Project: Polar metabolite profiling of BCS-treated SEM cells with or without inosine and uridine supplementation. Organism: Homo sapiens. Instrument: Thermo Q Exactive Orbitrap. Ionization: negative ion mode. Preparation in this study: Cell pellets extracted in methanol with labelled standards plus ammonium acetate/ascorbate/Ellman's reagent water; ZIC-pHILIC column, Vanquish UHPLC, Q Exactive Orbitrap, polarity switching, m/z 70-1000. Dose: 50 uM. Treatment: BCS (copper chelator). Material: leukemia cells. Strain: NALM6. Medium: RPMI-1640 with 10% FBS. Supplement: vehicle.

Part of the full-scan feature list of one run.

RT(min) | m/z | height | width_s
12.73 | 140.984 | 1.5e5 | 18
12.73 | 598.956 | 4.7e4 | 5
12.73 | 467.067 | 4.6e4 | 7
12.73 | 102.028 | 4.5e4 | 7
12.73 | 533.078 | 4.5e4 | 10
12.75 | 185.970 | 1.5e5 | 33
12.75 | 97.029 | 7.2e4 | 8
12.75 | 184.962 | 5.4e4 | 32
12.75 | 265.056 | 5.0e4 | 16
12.75 | 205.036 | 4.6e4 | 12
12.75 | 406.044 | 4.3e4 | 14
12.75 | 173.046 | 3.7e4 | 20
12.77 | 241.036 | 7.2e4 | 30
12.77 | 304.039 | 6.5e4 | 13
12.77 | 567.065 | 6.3e4 | 58
12.77 | 509.059 | 5.0e4 | 43
12.77 | 213.079 | 4.4e4 | 10
12.77 | 124.005 | 4.0e4 | 44
12.77 | 179.036 | 3.9e4 | 6
12.79 | 332.063 | 1.5e5 | 18
12.79 | 347.043 | 9.1e4 | 19
12.79 | 591.084 | 8.6e4 | 25
12.79 | 331.055 | 5.5e4 | 12
12.79 | 586.992 | 5.0e4 | 13
12.81 | 128.037 | 1.4e6 | 6
12.81 | 143.977 | 8.1e5 | 16
12.81 | 277.943 | 1.7e5 | 63
12.81 | 584.977 | 8.0e4 | 26
12.81 | 235.010 | 7.4e4 | 18
12.81 | 229.036 | 6.7e4 | 32
12.81 | 317.052 | 5.6e4 | 20
12.81 | 583.109 | 5.4e4 | 21
12.81 | 145.973 | 4.7e4 | 10
12.81 | 210.042 | 4.6e4 | 5
12.81 | 311.880 | 4.0e4 | 7
12.81 | 351.021 | 3.9e4 | 10
12.83 | 307.031 | 4.4e5 | 18
12.83 | 113.979 | 1.2e5 | 16
12.83 | 136.966 | 4.9e4 | 16
12.83 | 406.031 | 4.8e4 | 48
12.83 | 279.036 | 4.6e4 | 24
12.83 | 90.971 | 4.5e4 | 6
12.83 | 143.036 | 4.3e4 | 51
12.83 | 359.025 | 3.7e4 | 7
12.83 | 469.084 | 2.9e4 | 11
12.85 | 365.036 | 2.0e5 | 29
12.85 | 394.992 | 8.4e4 | 302
12.85 | 166.045 | 4.5e4 | 14
12.85 | 372.026 | 4.1e4 | 11
12.85 | 130.016 | 3.9e4 | 17
12.89 | 145.016 | 1.5e6 | 53
12.89 | 407.027 | 2.3e5 | 35
12.89 | 72.993 | 1.9e5 | 20
12.89 | 373.022 | 1.4e5 | 25
12.89 | 226.987 | 1.0e5 | 22
12.89 | 276.987 | 7.7e4 | 99
12.89 | 388.016 | 6.8e4 | 20
12.89 | 241.003 | 5.4e4 | 18
12.89 | 246.953 | 5.0e4 | 17
12.89 | 150.021 | 4.4e4 | 146
12.89 | 237.004 | 3.2e4 | 18
12.91 | 292.978 | 2.4e5 | 17
12.91 | 389.017 | 1.1e5 | 20
12.91 | 369.959 | 6.2e4 | 24
12.91 | 116.961 | 5.2e4 | 56
12.91 | 180.977 | 4.4e4 | 11
12.91 | 171.001 | 3.5e4 | 17
12.91 | 154.963 | 3.2e4 | 5
12.93 | 370.955 | 2.5e5 | 17
12.93 | 520.062 | 8.3e4 | 39
12.93 | 170.995 | 7.9e4 | 70
12.93 | 125.997 | 6.6e4 | 11
12.93 | 366.040 | 3.9e4 | 8
12.95 | 128.037 | 1.5e6 | 44
12.95 | 115.005 | 9.9e5 | 26
12.95 | 99.009 | 7.1e5 | 274
12.95 | 367.052 | 4.9e5 | 66
12.95 | 521.059 | 3.1e5 | 32
12.95 | 82.961 | 4.5e4 | 50
12.95 | 336.327 | 4.3e4 | 18
12.95 | 403.052 | 3.8e4 | 109
12.95 | 219.042 | 3.4e4 | 7
12.97 | 142.016 | 6.5e4 | 18
12.97 | 186.989 | 5.3e4 | 24
12.97 | 127.000 | 4.4e4 | 13
12.97 | 448.932 | 4.1e4 | 19
12.97 | 212.988 | 4.0e4 | 11
12.97 | 328.031 | 3.6e4 | 8
12.97 | 215.001 | 3.4e4 | 11
12.97 | 169.989 | 2.8e4 | 7
12.99 | 388.945 | 1.5e5 | 106
12.99 | 320.035 | 7.0e4 | 29
12.99 | 291.981 | 5.4e4 | 20
12.99 | 241.218 | 4.8e4 | 7
12.99 | 247.010 | 4.5e4 | 16
12.99 | 491.048 | 4.1e4 | 7
12.99 | 146.995 | 4.0e4 | 10
12.99 | 235.171 | 3.9e4 | 12
13.03 | 210.993 | 7.2e5 | 18
13.03 | 80.965 | 7.1e5 | 14
13.03 | 343.031 | 6.3e4 | 31
13.03 | 334.998 | 4.0e4 | 16
13.03 | 181.993 | 3.3e4 | 10
13.05 | 207.016 | 2.0e5 | 5
13.05 | 210.973 | 1.9e5 | 5
13.05 | 288.950 | 1.6e5 | 7
13.05 | 265.020 | 1.4e5 | 8
13.05 | 425.038 | 1.2e5 | 26
13.05 | 259.977 | 5.5e4 | 19
13.05 | 318.047 | 4.9e4 | 38
13.05 | 790.941 | 4.3e4 | 11
13.05 | 261.966 | 3.6e4 | 13
13.07 | 225.008 | 1.6e5 | 14
13.07 | 537.054 | 9.8e4 | 22
13.07 | 175.018 | 7.4e4 | 35
13.07 | 374.044 | 5.1e4 | 12
13.07 | 557.081 | 3.7e4 | 16
13.07 | 309.916 | 3.5e4 | 12
13.07 | 375.057 | 3.2e4 | 18
13.09 | 319.031 | 4.9e5 | 30
13.09 | 364.026 | 1.1e5 | 13
13.09 | 387.057 | 1.0e5 | 18
13.09 | 381.031 | 7.6e4 | 41
13.09 | 367.040 | 5.1e4 | 13
13.09 | 495.080 | 4.6e4 | 18
13.09 | 461.993 | 4.4e4 | 12
13.09 | 243.015 | 3.7e4 | 8
13.09 | 487.073 | 3.6e4 | 14
13.11 | 216.052 | 2.1e5 | 14
13.11 | 418.029 | 2.0e5 | 13
13.11 | 424.037 | 8.0e4 | 12
13.11 | 172.063 | 5.9e4 | 12
13.11 | 523.075 | 5.3e4 | 14
13.13 | 345.058 | 8.7e5 | 16
13.13 | 240.052 | 4.9e5 | 13
13.13 | 342.044 | 3.6e5 | 14
13.13 | 479.068 | 1.5e5 | 37
13.13 | 522.062 | 6.5e4 | 27
13.13 | 595.993 | 5.4e4 | 22
13.13 | 467.049 | 4.6e4 | 14
13.13 | 243.051 | 4.1e4 | 19
13.13 | 263.475 | 3.7e4 | 18
13.13 | 127.053 | 3.6e4 | 25
13.15 | 159.529 | 1.9e5 | 13
13.15 | 440.011 | 9.9e4 | 13
13.15 | 502.013 | 6.1e4 | 12
13.15 | 467.068 | 5.6e4 | 26
13.15 | 336.327 | 5.4e4 | 85
13.15 | 386.008 | 4.8e4 | 8
13.15 | 277.020 | 4.7e4 | 20
13.15 | 219.042 | 3.1e4 | 36
13.17 | 257.030 | 2.8e5 | 24
13.17 | 373.041 | 2.4e5 | 18
13.17 | 209.010 | 2.1e5 | 13
13.17 | 396.970 | 1.5e5 | 26
13.17 | 570.998 | 9.0e4 | 30
13.17 | 232.951 | 8.7e4 | 29
13.17 | 436.081 | 6.5e4 | 28
13.17 | 635.093 | 6.2e4 | 14
13.17 | 505.064 | 5.5e4 | 17
13.17 | 537.978 | 5.1e4 | 19
13.17 | 546.975 | 4.6e4 | 19
13.17 | 111.029 | 3.7e4 | 37
13.17 | 323.026 | 3.6e4 | 10
13.17 | 130.016 | 3.5e4 | 37
13.19 | 419.047 | 5.4e5 | 18
13.19 | 178.999 | 7.8e4 | 20
13.19 | 371.975 | 4.7e4 | 55
13.19 | 210.034 | 4.6e4 | 40
13.19 | 175.036 | 4.6e4 | 110
13.19 | 355.052 | 3.8e4 | 19
13.19 | 186.005 | 3.8e4 | 23
13.21 | 390.981 | 1.8e5 | 153
13.21 | 294.993 | 1.4e5 | 184
13.21 | 433.062 | 9.5e4 | 72
13.21 | 217.977 | 3.3e4 | 17
13.23 | 180.031 | 4.1e4 | 11
13.23 | 275.005 | 3.9e4 | 13
13.23 | 480.071 | 3.7e4 | 19
13.25 | 231.948 | 1.2e6 | 22
13.25 | 435.078 | 2.6e5 | 44
13.25 | 239.020 | 7.0e4 | 26
13.25 | 329.846 | 5.5e4 | 23
13.25 | 189.956 | 5.1e4 | 24
13.25 | 328.925 | 4.4e4 | 35
13.25 | 346.042 | 4.0e4 | 19
13.25 | 132.032 | 3.5e4 | 25
13.25 | 442.017 | 3.2e4 | 12
13.27 | 233.945 | 4.3e5 | 19
13.27 | 321.047 | 2.2e5 | 31
13.27 | 187.959 | 1.5e5 | 22
13.27 | 715.944 | 7.0e4 | 31
13.27 | 215.020 | 6.1e4 | 31
13.27 | 331.844 | 5.4e4 | 31
13.27 | 112.014 | 4.8e4 | 113
13.27 | 365.975 | 4.6e4 | 36
13.27 | 258.008 | 4.0e4 | 19
13.27 | 391.052 | 3.9e4 | 8
13.27 | 108.005 | 3.9e4 | 19
13.27 | 100.012 | 3.7e4 | 83
13.27 | 274.057 | 3.4e4 | 12
13.27 | 174.938 | 3.0e4 | 14
13.27 | 164.985 | 3.0e4 | 10
13.27 | 247.046 | 2.9e4 | 12
13.29 | 275.041 | 9.7e5 | 23
13.29 | 197.010 | 1.5e5 | 23
13.29 | 398.017 | 7.1e4 | 32
13.29 | 437.057 | 4.2e4 | 24
13.29 | 166.045 | 3.9e4 | 81
13.31 | 533.078 | 7.3e4 | 20
13.31 | 477.052 | 3.4e4 | 40
13.31 | 116.008 | 3.3e4 | 13
13.31 | 401.057 | 3.3e4 | 25
13.33 | 389.985 | 4.9e4 | 61
13.35 | 290.023 | 4.3e5 | 18
13.35 | 516.947 | 3.2e4 | 12
13.37 | 227.020 | 2.2e5 | 23
13.37 | 153.114 | 1.6e5 | 24
13.37 | 394.938 | 7.5e4 | 123
13.37 | 394.986 | 6.6e4 | 58
13.37 | 229.987 | 6.1e4 | 56
13.37 | 365.994 | 5.5e4 | 32
13.37 | 394.944 | 4.9e4 | 66
13.37 | 180.031 | 4.5e4 | 28
13.37 | 224.907 | 3.9e4 | 39
13.37 | 140.967 | 3.8e4 | 32
13.37 | 235.171 | 3.1e4 | 22
13.39 | 198.987 | 4.6e4 | 32
13.39 | 243.015 | 2.9e4 | 7
13.41 | 175.018 | 9.0e4 | 74
13.41 | 218.945 | 3.4e4 | 41
13.41 | 166.959 | 3.2e4 | 57
13.41 | 151.041 | 2.7e4 | 8
13.43 | 145.100 | 2.4e5 | 23
13.43 | 273.061 | 8.1e4 | 18
13.43 | 291.072 | 7.3e4 | 17
13.43 | 222.983 | 2.9e4 | 7
13.45 | 331.031 | 4.7e5 | 83
13.45 | 226.988 | 9.1e4 | 20
13.45 | 153.993 | 3.3e4 | 12
13.47 | 385.042 | 6.0e4 | 41
13.47 | 228.932 | 5.4e4 | 47
13.47 | 180.959 | 3.4e4 | 32
13.47 | 186.989 | 3.4e4 | 33
13.47 | 398.957 | 3.3e4 | 11
13.47 | 274.029 | 3.2e4 | 20
13.47 | 156.003 | 2.9e4 | 10
13.49 | 359.026 | 1.2e5 | 17
13.49 | 377.036 | 6.2e4 | 32
13.49 | 206.047 | 3.1e4 | 16
13.49 | 381.031 | 3.1e4 | 26
13.49 | 280.903 | 3.1e4 | 20
13.49 | 259.921 | 2.9e4 | 29
13.49 | 345.047 | 2.8e4 | 23
13.51 | 89.024 | 6.0e5 | 5
13.51 | 241.003 | 8.0e4 | 18
13.51 | 287.041 | 7.8e4 | 22
13.51 | 221.082 | 3.4e4 | 20
13.51 | 195.907 | 2.8e4 | 13
13.51 | 185.119 | 2.8e4 | 12
13.51 | 209.977 | 2.7e4 | 26
13.53 | 80.965 | 6.9e5 | 14
13.53 | 312.008 | 1.2e5 | 86
13.53 | 269.030 | 3.5e4 | 14
13.53 | 268.046 | 3.0e4 | 13
13.53 | 174.938 | 2.8e4 | 6
13.55 | 393.031 | 7.9e4 | 14
13.55 | 315.000 | 7.8e4 | 22
13.55 | 126.987 | 3.7e4 | 19
13.55 | 390.032 | 3.0e4 | 16
13.57 | 456.024 | 4.5e4 | 13
13.57 | 479.048 | 4.4e4 | 13
13.57 | 311.880 | 4.3e4 | 23
13.57 | 395.046 | 4.3e4 | 43
13.57 | 152.982 | 4.3e4 | 32
13.57 | 442.962 | 3.6e4 | 19
13.57 | 311.005 | 3.2e4 | 26
13.57 | 201.005 | 2.6e4 | 19
13.59 | 351.057 | 4.7e4 | 90
13.59 | 157.052 | 3.1e4 | 33
13.61 | 273.025 | 2.5e5 | 24
13.61 | 320.896 | 3.9e4 | 31
13.61 | 445.062 | 3.9e4 | 6
13.61 | 97.029 | 2.9e4 | 11
13.63 | 259.009 | 3.0e5 | 17
13.63 | 336.057 | 2.1e5 | 16
13.63 | 175.034 | 9.1e4 | 174
13.63 | 188.940 | 7.0e4 | 37
13.63 | 253.002 | 6.0e4 | 49
13.63 | 204.914 | 6.0e4 | 41
13.63 | 314.886 | 3.2e4 | 17
13.63 | 165.032 | 3.0e4 | 10
13.63 | 426.022 | 2.9e4 | 18
13.65 | 210.993 | 3.0e5 | 13
13.65 | 380.047 | 9.9e4 | 16
13.65 | 370.041 | 5.3e4 | 19
13.65 | 151.995 | 4.1e4 | 93
13.65 | 411.963 | 3.0e4 | 8
13.65 | 547.074 | 3.0e4 | 10
13.65 | 220.147 | 3.0e4 | 24
13.65 | 265.056 | 2.5e4 | 15
13.67 | 231.051 | 4.2e4 | 29
13.67 | 206.031 | 3.5e4 | 108
13.67 | 135.058 | 3.4e4 | 35
13.69 | 284.041 | 9.4e4 | 21
13.69 | 197.959 | 5.4e4 | 133
13.69 | 281.249 | 3.4e4 | 21
13.69 | 118.024 | 2.6e4 | 8
13.71 | 138.021 | 6.1e5 | 17
13.71 | 89.024 | 6.1e5 | 12
13.71 | 285.025 | 3.6e5 | 20
13.71 | 369.008 | 6.7e4 | 15
13.71 | 174.014 | 5.9e4 | 27
13.71 | 282.993 | 4.8e4 | 115
13.71 | 241.036 | 4.7e4 | 70
13.71 | 531.976 | 3.8e4 | 15
13.71 | 313.878 | 3.1e4 | 31
13.73 | 333.046 | 2.2e5 | 46
13.73 | 134.866 | 4.9e4 | 37
13.73 | 556.973 | 4.1e4 | 13
13.73 | 379.052 | 4.0e4 | 29
13.73 | 127.053 | 3.2e4 | 28
13.73 | 293.997 | 3.2e4 | 11
13.73 | 244.987 | 2.6e4 | 27
13.75 | 317.015 | 1.3e5 | 24
13.75 | 356.976 | 5.6e4 | 124
13.75 | 171.031 | 3.9e4 | 64
13.75 | 288.967 | 3.1e4 | 11
13.77 | 347.048 | 6.1e4 | 17
13.77 | 286.028 | 5.5e4 | 19
13.77 | 159.067 | 3.4e4 | 7
13.77 | 169.027 | 3.2e4 | 17
13.77 | 265.148 | 2.7e4 | 14
13.79 | 89.024 | 5.6e5 | 5
13.79 | 314.006 | 4.4e4 | 42
13.79 | 403.032 | 3.0e4 | 10
13.81 | 128.037 | 1.3e6 | 6
13.81 | 319.013 | 1.9e5 | 26
13.81 | 271.009 | 1.4e5 | 18
13.81 | 541.067 | 1.0e5 | 20
13.81 | 334.050 | 3.9e4 | 25
13.81 | 225.005 | 2.7e4 | 17
13.81 | 230.986 | 2.6e4 | 11
13.83 | 335.008 | 8.4e4 | 17
13.83 | 463.073 | 3.4e4 | 23
13.83 | 243.180 | 3.0e4 | 18
13.83 | 164.029 | 2.9e4 | 12
13.83 | 102.020 | 2.8e4 | 39
13.83 | 211.002 | 2.7e4 | 6
13.85 | 226.997 | 4.5e5 | 84
13.85 | 140.984 | 5.1e4 | 14
13.85 | 198.987 | 3.9e4 | 92
13.85 | 165.032 | 3.3e4 | 44
13.85 | 151.041 | 3.3e4 | 12
13.85 | 243.015 | 2.9e4 | 26
13.87 | 128.037 | 1.3e6 | 18
13.87 | 145.016 | 8.0e5 | 8
13.87 | 254.016 | 1.2e5 | 82
13.87 | 140.000 | 5.5e4 | 116
13.87 | 132.032 | 3.1e4 | 36
13.87 | 90.028 | 2.9e4 | 17
13.89 | 301.050 | 6.6e4 | 31
13.89 | 173.112 | 5.4e4 | 8
13.89 | 174.964 | 4.6e4 | 42
13.89 | 194.047 | 4.0e4 | 12
13.89 | 215.014 | 2.8e4 | 15
13.91 | 178.061 | 2.1e5 | 28
13.91 | 173.047 | 4.3e4 | 68
13.91 | 293.063 | 4.2e4 | 27
13.91 | 210.983 | 3.5e4 | 32
13.91 | 569.077 | 3.2e4 | 21
13.91 | 94.977 | 3.1e4 | 21
13.91 | 216.981 | 2.8e4 | 7
13.93 | 80.965 | 6.9e5 | 34
13.93 | 156.079 | 2.0e5 | 22
13.93 | 315.036 | 8.7e4 | 27
13.93 | 261.061 | 5.6e4 | 34
13.93 | 173.098 | 5.5e4 | 21
13.93 | 188.021 | 4.4e4 | 43
13.93 | 187.062 | 3.9e4 | 83
13.93 | 210.932 | 3.8e4 | 78
13.93 | 359.062 | 3.8e4 | 26
13.93 | 253.077 | 3.4e4 | 31
13.93 | 126.906 | 2.8e4 | 14
13.95 | 87.009 | 5.3e5 | 163
13.95 | 369.198 | 3.3e5 | 19
13.95 | 293.053 | 1.2e5 | 33
13.95 | 391.180 | 8.3e4 | 20
13.95 | 521.327 | 6.9e4 | 14
13.95 | 213.085 | 5.0e4 | 27
13.95 | 108.005 | 3.1e4 | 44
13.95 | 341.073 | 2.6e4 | 18
13.97 | 131.084 | 1.8e6 | 24
13.97 | 89.024 | 6.0e5 | 13
13.97 | 195.087 | 5.4e5 | 28
13.97 | 196.977 | 4.8e5 | 14
13.97 | 174.103 | 1.1e5 | 24
13.97 | 163.075 | 8.2e4 | 69
13.97 | 180.031 | 4.4e4 | 30
13.97 | 330.980 | 4.0e4 | 31
